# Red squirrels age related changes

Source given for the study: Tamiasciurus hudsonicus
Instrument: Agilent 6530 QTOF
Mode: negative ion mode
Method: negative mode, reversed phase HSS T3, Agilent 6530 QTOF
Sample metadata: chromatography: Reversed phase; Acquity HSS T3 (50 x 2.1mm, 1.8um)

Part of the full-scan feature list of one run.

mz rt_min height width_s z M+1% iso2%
543.405 23.13 1.1e4 4 1 42 -
605.473 23.13 1.1e4 4 - - -
587.432 23.13 1.0e4 3 - - -
487.362 23.13 1.0e4 3 1 34 64
485.343 23.13 1.0e4 4 1 33 -
525.444 23.13 9.5e3 3 1 29 -
607.470 23.13 8.8e3 3 1 44 -
541.415 23.13 7.9e3 3 - - -
561.423 23.13 7.4e3 3 - - -
313.169 23.13 6.8e3 5 1 19 -
409.367 23.13 6.7e3 3 1 29 -
887.564 23.13 6.4e3 6 - - -
629.467 23.13 6.1e3 3 - - -
277.144 23.13 5.8e3 4 - - -
217.030 23.13 5.7e3 3 - - -
599.475 23.13 5.4e3 3 1 33 -
507.400 23.13 5.3e3 3 - - -
483.342 23.13 4.9e3 3 - - -
163.897 23.13 4.8e3 7 - - -
331.243 23.13 3.9e3 2 - - -
707.472 23.13 3.8e3 4 1 50 71
132.938 23.13 3.3e3 8 - - -
326.189 23.13 3.2e3 4 - - -
129.936 23.13 3.2e3 6 - - -
580.481 23.13 3.2e3 2 - - -
797.584 23.13 2.8e3 4 - - -
528.430 23.13 2.8e3 4 - - -
558.390 23.13 2.8e3 4 - - -
764.524 23.13 2.6e3 4 1 64 -
633.471 23.13 2.6e3 2 - - -
751.455 23.13 2.4e3 3 1 49 -
283.110 23.13 2.4e3 3 - - -
323.195 23.13 2.4e3 5 - - -
479.368 23.13 2.3e3 3 - - -
363.250 23.13 2.3e3 3 - - -
612.462 23.13 2.3e3 5 - - -
117.928 23.13 2.3e3 6 - - -
397.229 23.13 2.2e3 4 - - -
725.473 23.13 2.1e3 3 - - -
632.467 23.13 2.1e3 3 - - -
179.056 23.13 2.1e3 3 - - -
941.714 23.13 1.9e3 3 1 71 67
911.578 23.13 1.9e3 3 - - -
840.566 23.13 1.8e3 3 - - -
808.535 23.13 1.7e3 2 - - -
796.533 23.13 1.6e3 3 - - -
814.537 23.13 1.6e3 3 - - -
864.565 23.13 1.6e3 5 - - -
419.319 23.13 1.5e3 6 - - -
842.555 23.14 8.3e3 4 1 52 22
677.423 23.14 6.6e3 4 - - -
701.472 23.14 4.8e3 2 - - -
119.908 23.14 4.0e3 7 - - -
173.927 23.14 3.6e3 5 - - -
832.535 23.14 3.6e3 4 1 51 58
682.382 23.14 3.3e3 6 - - -
604.337 23.14 2.5e3 8 - - -
715.390 23.14 2.4e3 9 - - -
888.592 23.14 2.3e3 6 - - -
703.484 23.14 2.2e3 4 - - -
798.565 23.14 2.2e3 2 - - -
745.427 23.14 1.8e3 4 - - -
686.619 23.14 1.8e3 6 1 70 68
110.976 23.14 1.8e3 5 - - -
121.905 23.14 1.7e3 6 - - -
753.469 23.14 1.6e3 3 - - -
921.684 23.14 1.5e3 6 - - -
889.621 23.14 1.4e3 4 - - -
160.842 23.14 1.4e3 9 - - -
687.387 23.15 5.5e3 6 - - -
907.667 23.15 4.6e3 6 1 64 -
686.384 23.15 4.0e3 5 - - -
602.330 23.15 2.7e3 7 - - -
98.939 23.15 2.7e3 10 - - -
532.291 23.15 2.0e3 6 - - -
816.549 23.15 1.9e3 7 - - -
102.936 23.15 1.9e3 7 - - -
165.895 23.15 1.7e3 7 - - -
711.492 23.15 1.6e3 4 - - -
720.355 23.15 1.6e3 2 - - -
531.384 23.16 1.1e4 4 1 34 -
688.401 23.16 1.1e4 10 1 62 -
678.417 23.16 9.1e3 7 1 62 -
697.419 23.16 4.6e3 6 - - -
621.343 23.16 2.3e3 7 - - -
590.299 23.16 2.2e3 4 - - -
672.398 23.16 1.8e3 5 - - -
622.354 23.16 5.2e3 4 1 55 -
578.327 23.16 4.9e3 5 - - -
714.389 23.16 3.8e3 7 - - -
636.338 23.16 3.5e3 3 - - -
576.315 23.16 3.0e3 4 - - -
673.398 23.16 2.5e3 4 - - -
619.305 23.16 2.4e3 5 - - -
614.308 23.16 2.2e3 7 - - -
616.311 23.16 2.1e3 4 - - -
716.394 23.16 2.1e3 6 1 70 -
662.373 23.16 1.9e3 6 - - -
670.392 23.16 1.7e3 3 - - -
617.316 23.16 1.6e3 5 - - -
640.324 23.16 1.6e3 7 - - -
439.378 23.17 4.9e3 7 - - -
626.323 23.17 1.8e3 7 - - -
582.416 23.19 2.3e3 4 - - -
642.327 23.19 2.1e3 5 - - -
840.543 23.20 3.2e3 7 1 48 -
628.344 23.20 2.8e3 7 - - -
698.418 23.20 2.0e3 4 - - -
440.382 23.20 1.8e3 4 - - -
601.319 23.20 1.6e3 5 - - -
333.279 23.21 3.2e3 4 - - -
928.677 23.21 1.7e3 4 - - -
412.193 23.21 5.3e3 4 - - -
685.459 23.21 4.9e3 5 1 61 -
584.322 23.21 1.9e3 7 - - -
587.439 23.21 1.4e3 4 - - -
293.179 23.22 7.1e3 9 1 19 -
460.170 23.22 6.0e3 4 1 36 43
708.463 23.22 5.6e3 4 - - -
470.198 23.22 4.7e3 6 1 45 -
684.454 23.22 4.1e3 3 - - -
481.334 23.22 3.0e3 6 - - -
411.136 23.22 3.0e3 5 - - -
132.941 23.22 2.4e3 6 - - -
487.228 23.22 2.0e3 5 - - -
923.726 23.22 2.0e3 3 1 53 -
479.188 23.22 1.9e3 4 - - -
700.422 23.22 1.5e3 4 - - -
323.190 23.22 1.5e3 3 - - -
441.262 23.22 1.4e3 6 - - -
567.527 23.23 1.1e4 3 1 41 -
446.189 23.23 1.0e4 4 1 38 41
419.239 23.23 1.0e4 4 1 26 -
444.110 23.23 7.8e3 2 - - -
440.156 23.23 7.0e3 3 1 27 65
666.453 23.23 5.5e3 3 - - -
895.772 23.23 4.9e3 3 1 68 23
193.857 23.23 4.9e3 3 - - -
709.469 23.23 4.8e3 5 1 49 30
428.189 23.23 4.6e3 5 1 36 -
409.208 23.23 3.7e3 3 - - -
400.174 23.23 3.7e3 3 - - -
725.487 23.23 3.6e3 3 1 47 68
957.741 23.23 2.9e3 3 1 69 -
889.749 23.23 2.7e3 3 1 66 -
963.753 23.23 2.7e3 3 - - -
647.474 23.23 2.7e3 3 - - -
448.101 23.23 2.5e3 3 - - -
405.333 23.23 1.9e3 3 - - -
413.134 23.23 1.9e3 4 - - -
729.626 23.23 1.8e3 4 1 73 -
207.923 23.23 1.7e3 4 - - -
649.464 23.23 1.7e3 3 - - -
437.198 23.23 1.7e3 3 - - -
382.189 23.23 1.6e3 3 - - -
863.565 23.23 1.6e3 18 - - -
937.685 23.23 1.6e3 5 1 68 -
699.447 23.23 1.5e3 5 - - -
656.380 23.23 1.5e3 7 - - -
946.724 23.23 1.5e3 3 1 86 -
762.488 23.23 1.5e3 3 1 61 -
102.941 23.23 1.4e3 4 - - -
447.360 23.24 9.6e3 3 1 32 -
446.104 23.24 7.3e3 3 - - -
907.726 23.24 6.4e3 3 1 64 61
932.749 23.24 4.9e3 4 1 84 37
191.861 23.24 4.5e3 3 - - -
428.187 23.24 4.3e3 3 1 39 -
667.456 23.24 4.0e3 3 1 41 110
153.868 23.24 3.8e3 3 - - -
659.436 23.24 3.1e3 6 - - -
381.194 23.24 2.7e3 3 - - -
653.461 23.24 2.6e3 3 - - -
479.375 23.24 2.5e3 3 - - -
717.634 23.24 2.2e3 3 - - -
661.428 23.24 2.1e3 4 - - -
835.551 23.24 1.8e3 5 1 53 -
469.344 23.24 1.8e3 3 - - -
663.422 23.24 1.8e3 5 - - -
442.238 23.24 1.8e3 4 - - -
577.377 23.25 4.0e3 3 - - -
433.307 23.25 2.0e3 3 - - -
397.332 23.26 5.9e3 4 1 34 -
935.688 23.26 2.7e3 5 1 57 -
423.382 23.26 2.7e3 5 1 30 -
671.453 23.26 1.8e3 4 - - -
601.204 23.26 1.6e3 7 - - -
431.195 23.27 4.3e3 4 1 29 -
954.534 23.27 2.6e3 3 1 47 -
876.517 23.27 2.5e3 4 1 54 46
888.562 23.27 2.0e3 3 - - -
433.231 23.28 3.1e3 8 - - -
619.293 23.29 1.9e3 9 - - -
583.258 23.30 8.5e3 3 1 41 10
605.240 23.30 3.2e3 3 1 41 -
581.242 23.30 3.1e3 3 1 45 -
720.500 23.31 2.0e3 4 1 70 49
345.257 23.31 2.0e3 3 - - -
681.467 23.31 1.7e3 3 - - -
447.183 23.31 1.5e3 4 - - -
472.205 23.31 1.5e3 4 - - -
367.238 23.31 1.5e3 3 - - -
482.235 23.31 6.9e3 4 1 40 29
691.503 23.31 6.2e3 2 1 45 -
377.268 23.31 4.6e3 3 1 33 -
856.527 23.31 3.8e3 5 1 54 -
359.295 23.31 3.7e3 3 - - -
778.504 23.31 3.6e3 5 1 53 -
438.208 23.31 3.0e3 3 - - -
746.518 23.31 1.9e3 3 1 56 -
459.219 23.31 1.7e3 5 - - -
496.217 23.31 1.7e3 4 - - -
424.234 23.31 1.4e3 3 - - -
355.285 23.32 8.5e3 3 1 22 -
311.294 23.32 8.4e3 2 1 21 -
832.530 23.32 6.5e3 7 1 54 78
447.351 23.32 3.3e3 4 1 40 -
411.384 23.33 3.9e3 3 - - -
934.542 23.33 3.0e3 6 1 60 -
911.551 23.34 3.3e3 12 - - -
900.526 23.34 1.5e3 10 1 63 99
834.538 23.35 4.8e3 12 1 54 -
858.542 23.35 3.5e3 13 1 57 -
634.445 23.35 2.2e3 4 1 53 -
845.574 23.36 8.1e3 10 - - -
912.559 23.37 3.9e3 10 1 51 -
435.349 23.37 3.1e3 4 1 38 -
242.943 23.37 1.7e3 49 - - -
868.570 23.38 1.0e4 10 - - -
163.898 23.38 5.7e3 7 - - -
119.908 23.38 4.5e3 11 - - -
119.036 23.38 4.0e3 11 - - -
323.294 23.38 3.3e3 4 1 34 -
541.438 23.38 2.8e3 2 - - -
686.398 23.38 2.7e3 3 - - -
134.865 23.38 2.7e3 10 - - -
481.330 23.38 2.6e3 17 1 39 68
672.401 23.38 2.5e3 4 - - -
604.343 23.38 2.4e3 4 1 59 -
650.389 23.38 2.3e3 3 - - -
662.386 23.38 2.3e3 3 - - -
780.520 23.38 2.2e3 4 1 52 -
470.228 23.38 2.1e3 2 - - -
165.895 23.38 2.0e3 17 - - -
714.390 23.38 2.0e3 6 1 65 -
651.391 23.38 1.7e3 6 - - -
642.350 23.38 1.6e3 8 1 57 -
454.205 23.38 1.4e3 4 - - -
471.328 23.38 1.4e3 3 - - -
717.518 23.39 1.1e4 4 - - -
523.435 23.39 8.9e3 3 1 38 -
690.413 23.39 8.4e3 3 1 54 36
453.394 23.39 8.2e3 3 1 31 -
589.450 23.39 7.3e3 3 1 43 -
519.405 23.39 7.3e3 3 1 37 -
571.438 23.39 7.2e3 3 1 40 -
702.417 23.39 5.8e3 4 1 51 -
630.360 23.39 5.8e3 3 1 48 30
700.404 23.39 5.6e3 3 1 44 -
676.407 23.39 5.4e3 4 1 67 57
129.936 23.39 5.4e3 5 - - -
502.399 23.39 5.3e3 3 - - -
451.379 23.39 5.1e3 3 1 34 -
495.404 23.39 5.1e3 3 1 37 -
515.410 23.39 5.0e3 6 1 43 -
565.450 23.39 4.7e3 3 1 36 -
527.410 23.39 4.6e3 3 1 28 -
553.465 23.39 4.6e3 3 - - -
475.379 23.39 4.6e3 3 - - -
277.145 23.39 4.3e3 4 1 15 -
499.379 23.39 4.3e3 3 1 33 -
545.421 23.39 4.2e3 3 1 43 -
425.400 23.39 3.7e3 3 1 29 -
517.394 23.39 3.6e3 3 1 32 -
648.377 23.39 3.4e3 4 - - -
674.409 23.39 3.2e3 5 - - -
659.387 23.39 3.1e3 4 1 60 -
644.343 23.39 3.1e3 5 1 51 -
621.505 23.39 3.1e3 3 1 40 -
461.373 23.39 3.0e3 2 - - -
716.401 23.39 3.0e3 4 1 68 -
701.406 23.39 2.9e3 3 - - -
463.377 23.39 2.9e3 4 - - -
649.382 23.39 2.6e3 4 - - -
525.400 23.39 2.5e3 4 1 29 -
628.348 23.39 2.1e3 4 1 62 -
255.232 23.39 2.1e3 8 - - -
424.229 23.39 2.1e3 6 - - -
465.393 23.39 2.0e3 4 - - -
673.405 23.39 2.0e3 5 - - -
663.412 23.39 1.9e3 5 - - -
714.383 23.39 1.9e3 5 1 69 -
709.483 23.39 1.9e3 4 - - -
428.188 23.39 1.7e3 6 - - -
132.939 23.39 1.6e3 6 - - -
619.306 23.39 1.5e3 2 - - -
607.481 23.39 1.5e3 4 - - -
680.392 23.39 1.5e3 4 - - -
698.402 23.39 1.4e3 3 - - -
754.506 23.39 1.4e3 8 1 77 -
173.928 23.40 6.2e3 4 - - -
493.389 23.40 5.8e3 4 1 32 -
688.404 23.40 3.7e3 4 1 62 -
539.421 23.40 2.8e3 2 - - -
479.408 23.40 2.6e3 12 - - -
785.509 23.40 2.2e3 4 1 55 -
646.360 23.40 1.9e3 3 - - -
618.476 23.40 1.8e3 4 - - -
802.559 23.40 1.8e3 3 1 46 -
102.944 23.40 1.8e3 5 - - -
714.502 23.40 1.6e3 3 - - -
620.335 23.41 2.4e3 3 1 48 -
615.448 23.41 1.9e3 6 1 51 -
433.334 23.42 3.0e3 3 1 31 -
936.558 23.42 2.4e3 11 1 54 -
764.546 23.42 1.6e3 3 - - -
980.546 23.42 1.5e3 10 - - -
869.577 23.43 5.7e3 9 - - -
878.584 23.43 3.8e3 3 1 59 23
836.540 23.43 1.8e3 11 - - -
826.560 23.44 2.8e3 13 1 49 -
335.296 23.44 2.5e3 3 - - -
470.234 23.44 1.6e3 3 - - -
762.509 23.45 3.8e3 5 - - -
297.280 23.45 3.1e3 3 1 28 -
738.509 23.46 3.6e3 5 1 48 -
978.531 23.46 2.1e3 12 1 58 -
675.458 23.46 1.6e3 3 - - -
910.544 23.47 5.4e3 13 - - -
656.378 23.47 2.1e3 15 - - -
740.520 23.47 1.7e3 4 1 34 -
900.517 23.47 1.7e3 5 - - -
583.376 23.47 5.5e3 3 1 37 43
705.518 23.47 3.3e3 3 1 44 -
665.447 23.48 2.4e3 12 - - -
561.381 23.48 2.3e3 4 1 38 -
552.469 23.48 1.7e3 3 - - -
529.426 23.49 7.2e3 9 1 36 -
676.402 23.49 2.0e3 4 - - -
629.368 23.49 1.6e3 4 - - -
605.406 23.50 5.6e3 3 1 39 -
134.891 23.50 4.0e3 5 - - -
519.406 23.50 3.1e3 3 - - -
673.394 23.50 1.7e3 4 - - -
894.572 23.52 4.8e3 4 1 55 55
904.600 23.52 4.2e3 4 1 60 -
641.452 23.52 2.4e3 5 - - -
569.476 23.52 1.8e3 8 1 50 -
972.585 23.52 1.6e3 3 - - -
597.454 23.52 3.4e3 10 1 45 -
828.575 23.52 3.0e3 9 - - -
651.482 23.52 1.7e3 4 - - -
433.366 23.52 1.5e3 7 - - -
764.525 23.53 4.2e3 13 1 48 -
852.572 23.53 2.0e3 7 1 48 -
627.406 23.54 2.6e3 3 - - -
637.433 23.54 2.4e3 3 1 43 -
489.215 23.55 3.8e3 23 - - -
457.234 23.56 3.3e3 24 - - -
591.461 23.56 2.9e3 12 1 43 -
706.500 23.56 2.7e3 4 - - -
863.575 23.56 1.9e3 3 - - -
748.512 23.56 1.7e3 4 1 45 47
433.236 23.57 4.4e3 27 1 28 -
716.526 23.57 2.1e3 3 1 48 -
595.482 23.57 1.8e3 6 1 46 -
610.439 23.57 1.7e3 4 - - -
505.425 23.57 3.4e3 8 1 40 -
761.544 23.58 2.7e3 4 - - -
731.532 23.58 2.4e3 4 - - -
758.536 23.58 1.9e3 5 1 52 -
449.316 23.58 1.5e3 6 - - -
836.558 23.59 9.6e3 4 1 52 46
914.573 23.59 9.0e3 4 1 51 17
555.442 23.59 6.0e3 11 1 43 -
982.563 23.59 3.2e3 4 1 55 22
904.550 23.59 3.0e3 3 1 41 44
682.392 23.59 1.9e3 12 - - -
972.534 23.59 1.6e3 4 1 60 52
691.470 23.60 1.6e3 2 - - -
437.364 23.61 4.1e3 4 1 31 -
589.440 23.61 1.7e3 4 - - -
497.339 23.61 1.7e3 4 - - -
854.591 23.62 2.8e3 11 1 61 -
207.923 23.62 1.8e3 21 - - -
381.336 23.62 1.6e3 3 - - -
551.467 23.62 4.1e3 5 1 52 -
163.898 23.62 3.6e3 13 - - -
636.460 23.62 3.3e3 4 1 43 -
768.539 23.62 1.8e3 5 - - -
884.557 23.62 1.6e3 6 - - -
700.406 23.62 1.6e3 10 1 53 -
667.470 23.63 1.0e4 4 1 42 38
894.587 23.63 6.3e3 6 1 50 -
677.500 23.64 1.1e4 4 1 46 12
938.575 23.64 3.0e3 9 - - -
860.558 23.64 3.0e3 8 - - -
806.525 23.65 2.3e3 4 - - -
492.362 23.65 2.2e3 34 - - -
607.429 23.65 1.8e3 2 - - -
